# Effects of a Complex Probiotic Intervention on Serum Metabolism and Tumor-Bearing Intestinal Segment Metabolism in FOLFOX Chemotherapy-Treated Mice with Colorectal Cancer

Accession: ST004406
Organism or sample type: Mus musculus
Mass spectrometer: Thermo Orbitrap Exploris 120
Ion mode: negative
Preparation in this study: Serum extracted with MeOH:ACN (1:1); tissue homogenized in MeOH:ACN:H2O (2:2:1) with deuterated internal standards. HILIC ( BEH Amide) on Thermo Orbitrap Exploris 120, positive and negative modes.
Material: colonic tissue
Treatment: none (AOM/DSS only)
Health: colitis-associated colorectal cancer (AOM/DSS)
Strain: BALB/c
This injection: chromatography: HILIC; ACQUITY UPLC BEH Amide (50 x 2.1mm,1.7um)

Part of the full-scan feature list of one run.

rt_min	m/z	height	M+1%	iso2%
1.86	104.034	1.5e5	-	-
1.86	551.085	1.5e5	-	-
1.86	157.994	1.4e5	-	-
1.86	87.020	1.3e5	-	-
1.86	227.066	1.3e5	-	-
1.86	92.726	1.3e5	-	-
1.86	103.028	1.3e5	-	-
1.86	241.046	1.2e5	-	-
1.87	838.557	1.1e6	54	22
1.87	610.296	7.4e5	-	-
1.87	596.390	4.7e5	-	-
1.87	832.508	4.6e5	-	-
1.87	611.365	3.9e5	-	-
1.87	985.657	2.9e5	-	-
1.87	612.314	2.5e5	-	-
1.87	323.072	1.5e5	-	-
1.87	250.144	1.3e5	-	-
1.88	250.950	7.9e5	-	-
1.88	606.375	6.9e5	37	-
1.88	325.040	6.2e5	-	-
1.88	602.344	5.3e5	-	-
1.88	303.058	4.9e5	-	-
1.88	233.029	4.6e5	-	-
1.88	414.125	4.2e5	-	-
1.88	806.494	2.8e5	-	-
1.88	293.037	2.2e5	-	-
1.88	609.350	1.9e5	-	-
1.88	389.289	1.9e5	-	-
1.88	275.008	1.7e5	-	-
1.88	350.057	1.6e5	-	-
1.88	74.024	1.5e5	-	-
1.89	672.371	1.1e6	-	-
1.89	664.377	1.0e6	32	-
1.89	680.352	9.0e5	-	-
1.89	621.386	8.5e5	-	-
1.89	534.354	6.7e5	-	-
1.89	624.385	6.7e5	-	-
1.89	560.328	5.4e5	-	-
1.89	604.359	4.8e5	-	-
1.89	508.338	4.7e5	-	-
